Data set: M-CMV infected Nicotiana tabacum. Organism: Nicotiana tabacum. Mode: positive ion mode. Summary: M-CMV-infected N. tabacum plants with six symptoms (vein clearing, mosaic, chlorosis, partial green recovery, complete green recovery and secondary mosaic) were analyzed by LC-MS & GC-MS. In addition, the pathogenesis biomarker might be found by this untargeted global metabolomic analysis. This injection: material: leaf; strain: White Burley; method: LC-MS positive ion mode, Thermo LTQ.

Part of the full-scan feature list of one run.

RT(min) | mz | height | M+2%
0.02 | 179.0 | 4.6e4 | -
0.02 | 264.9 | 2.5e4 | -
0.52 | 286.9 | 4.1e4 | -
0.52 | 636.9 | 2.2e4 | -
0.52 | 206.0 | 2.1e4 | -
0.52 | 612.2 | 1.8e4 | -
0.52 | 462.1 | 1.8e4 | -
0.52 | 498.1 | 1.8e4 | -
0.52 | 277.8 | 1.6e4 | -
0.52 | 556.2 | 1.5e4 | -
0.52 | 476.0 | 1.4e4 | -
0.52 | 392.5 | 1.3e4 | -
0.53 | 701.8 | 3.1e4 | -
0.53 | 444.0 | 2.7e4 | -
0.53 | 459.7 | 2.5e4 | -
0.53 | 332.2 | 2.4e4 | -
0.53 | 276.5 | 2.2e4 | -
0.53 | 686.1 | 2.2e4 | -
0.53 | 566.8 | 2.1e4 | -
0.53 | 773.1 | 1.8e4 | -
0.53 | 333.7 | 1.7e4 | -
0.53 | 272.7 | 1.6e4 | -
0.53 | 480.8 | 1.6e4 | -
0.53 | 507.6 | 1.6e4 | -
0.53 | 586.2 | 1.6e4 | -
0.53 | 191.9 | 1.5e4 | -
0.53 | 302.2 | 1.4e4 | -
0.53 | 798.5 | 1.3e4 | -
0.53 | 550.0 | 1.3e4 | -
0.54 | 177.0 | 5.6e4 | -
0.54 | 513.0 | 5.4e4 | -
0.54 | 156.0 | 5.3e4 | -
0.54 | 403.8 | 4.7e4 | -
0.54 | 264.8 | 4.3e4 | -
0.54 | 143.0 | 4.2e4 | -
0.54 | 474.2 | 4.0e4 | -
0.54 | 445.2 | 3.7e4 | -
0.54 | 347.9 | 3.6e4 | -
0.54 | 488.4 | 3.1e4 | -
0.54 | 174.0 | 3.1e4 | -
0.54 | 473.2 | 2.9e4 | -
0.54 | 288.0 | 2.3e4 | -
0.54 | 664.9 | 2.3e4 | -
0.54 | 804.7 | 2.2e4 | -
0.54 | 496.7 | 2.2e4 | -
0.54 | 595.7 | 2.2e4 | -
0.54 | 273.7 | 2.1e4 | -
0.54 | 588.1 | 2.0e4 | -
0.54 | 578.5 | 2.0e4 | -
0.54 | 191.0 | 2.0e4 | -
0.54 | 382.1 | 1.9e4 | -
0.54 | 254.1 | 1.9e4 | -
0.54 | 646.1 | 1.9e4 | -
0.54 | 361.7 | 1.8e4 | -
0.54 | 623.7 | 1.8e4 | -
0.54 | 841.9 | 1.8e4 | -
0.54 | 736.0 | 1.7e4 | -
0.54 | 755.7 | 1.7e4 | -
0.54 | 679.0 | 1.7e4 | -
0.54 | 427.1 | 1.7e4 | -
0.54 | 729.1 | 1.6e4 | -
0.54 | 289.1 | 1.6e4 | -
0.54 | 937.0 | 1.6e4 | -
0.54 | 367.9 | 1.5e4 | -
0.54 | 614.2 | 1.4e4 | -
0.54 | 608.3 | 1.4e4 | -
0.54 | 422.6 | 1.4e4 | -
0.54 | 620.5 | 1.3e4 | -
0.54 | 241.0 | 1.3e4 | -
0.54 | 399.1 | 1.3e4 | -
0.54 | 348.6 | 7.1e4 | -
0.54 | 514.9 | 6.5e4 | -
0.54 | 401.8 | 5.6e4 | -
0.54 | 250.0 | 4.9e4 | -
0.54 | 516.0 | 4.9e4 | -
0.54 | 148.2 | 4.4e4 | -
0.54 | 414.6 | 4.0e4 | -
0.54 | 117.2 | 3.9e4 | -
0.54 | 531.1 | 3.6e4 | -
0.54 | 347.2 | 3.2e4 | -
0.54 | 673.2 | 3.1e4 | -
0.54 | 603.0 | 3.1e4 | -
0.54 | 645.4 | 3.0e4 | -
0.54 | 559.0 | 2.6e4 | -
0.54 | 437.9 | 2.6e4 | -
0.54 | 758.1 | 2.6e4 | -
0.54 | 203.1 | 2.5e4 | -
0.54 | 433.8 | 2.5e4 | -
0.54 | 432.3 | 2.5e4 | -
0.54 | 431.0 | 2.5e4 | -
0.54 | 231.0 | 2.4e4 | -
0.54 | 644.1 | 2.4e4 | -
0.54 | 687.4 | 2.4e4 | -
0.54 | 658.3 | 2.3e4 | -
0.54 | 776.3 | 2.3e4 | -
0.54 | 445.6 | 2.3e4 | -
0.54 | 363.6 | 2.3e4 | -
0.54 | 523.5 | 2.3e4 | -
0.54 | 759.2 | 2.2e4 | -
0.54 | 676.4 | 2.0e4 | -
0.54 | 212.1 | 1.9e4 | -
0.54 | 652.3 | 1.8e4 | -
0.54 | 266.1 | 1.7e4 | -
0.54 | 662.7 | 1.7e4 | -
0.54 | 996.3 | 1.7e4 | -
0.54 | 466.6 | 1.7e4 | -
0.54 | 511.7 | 1.7e4 | -
0.54 | 244.8 | 1.7e4 | -
0.54 | 497.1 | 1.6e4 | -
0.54 | 349.3 | 1.6e4 | -
0.54 | 470.8 | 1.4e4 | -
0.54 | 419.7 | 1.3e4 | -
0.54 | 591.8 | 1.3e4 | -
0.55 | 216.9 | 7.2e4 | -
0.55 | 192.9 | 7.2e4 | -
0.55 | 306.7 | 4.9e4 | -
0.55 | 415.7 | 4.7e4 | -
0.55 | 160.0 | 4.6e4 | -
0.55 | 432.8 | 4.4e4 | -
0.55 | 362.6 | 4.0e4 | -
0.55 | 417.7 | 3.9e4 | -
0.55 | 658.9 | 3.5e4 | -
0.55 | 459.0 | 3.5e4 | -
0.55 | 557.9 | 3.3e4 | -
0.55 | 263.9 | 3.2e4 | -
0.55 | 656.2 | 3.2e4 | -
0.55 | 529.6 | 3.1e4 | -
0.55 | 746.3 | 3.0e4 | -
0.55 | 707.2 | 3.0e4 | -
0.55 | 731.5 | 2.9e4 | -
0.55 | 763.2 | 2.9e4 | -
0.55 | 743.5 | 2.9e4 | -
0.55 | 512.1 | 2.8e4 | -
0.55 | 473.7 | 2.8e4 | -
0.55 | 212.9 | 2.8e4 | -
0.55 | 543.9 | 2.7e4 | -
0.55 | 750.7 | 2.7e4 | -
0.55 | 540.9 | 2.7e4 | -
0.55 | 694.0 | 2.7e4 | -
0.55 | 778.9 | 2.6e4 | -
0.55 | 714.6 | 2.6e4 | -
0.55 | 695.0 | 2.6e4 | -
0.55 | 474.7 | 2.6e4 | -
0.55 | 596.6 | 2.6e4 | -
0.55 | 637.5 | 2.5e4 | -
0.55 | 346.7 | 2.4e4 | -
0.55 | 692.8 | 2.4e4 | -
0.55 | 768.7 | 2.4e4 | -
0.55 | 471.2 | 2.3e4 | -
0.55 | 570.9 | 2.3e4 | -
0.55 | 536.6 | 2.3e4 | -
0.55 | 639.8 | 2.3e4 | -
0.55 | 581.4 | 2.2e4 | -
0.55 | 413.2 | 2.1e4 | -
0.55 | 495.0 | 2.1e4 | -
0.55 | 470.1 | 2.1e4 | -
0.55 | 482.1 | 2.0e4 | -
0.55 | 251.8 | 2.0e4 | -
0.55 | 702.8 | 2.0e4 | -
0.55 | 461.2 | 2.0e4 | -
0.55 | 661.7 | 1.9e4 | -
0.55 | 900.1 | 1.9e4 | -
0.55 | 522.5 | 1.9e4 | -
0.55 | 527.2 | 1.9e4 | -
0.55 | 780.7 | 1.9e4 | -
0.55 | 483.1 | 1.8e4 | -
0.55 | 782.3 | 1.7e4 | -
0.55 | 453.7 | 1.7e4 | -
0.55 | 698.0 | 1.7e4 | -
0.55 | 457.5 | 1.7e4 | -
0.55 | 860.5 | 1.7e4 | -
0.55 | 208.0 | 1.6e4 | -
0.55 | 889.0 | 1.6e4 | -
0.55 | 571.9 | 1.5e4 | -
0.55 | 934.4 | 1.5e4 | -
0.55 | 905.8 | 1.3e4 | -
0.55 | 387.6 | 1.3e4 | -
0.56 | 278.5 | 5.7e4 | -
0.56 | 194.1 | 5.1e4 | -
0.56 | 134.0 | 5.1e4 | -
0.56 | 402.7 | 4.9e4 | -
0.56 | 250.9 | 4.8e4 | -
0.56 | 260.8 | 4.7e4 | -
0.56 | 479.1 | 4.5e4 | -
0.56 | 514.1 | 4.5e4 | -
0.56 | 332.8 | 4.0e4 | -
0.56 | 444.7 | 3.5e4 | -
0.56 | 502.5 | 3.5e4 | -
0.56 | 162.0 | 3.3e4 | -
0.56 | 845.6 | 3.2e4 | -
0.56 | 500.1 | 3.0e4 | -
0.56 | 601.0 | 3.0e4 | -
0.56 | 555.0 | 3.0e4 | -
0.56 | 252.6 | 2.8e4 | -
0.56 | 638.4 | 2.5e4 | -
0.56 | 559.8 | 2.5e4 | -
0.56 | 739.3 | 2.5e4 | -
0.56 | 550.7 | 2.4e4 | -
0.56 | 753.0 | 2.4e4 | -
0.56 | 800.8 | 2.4e4 | -
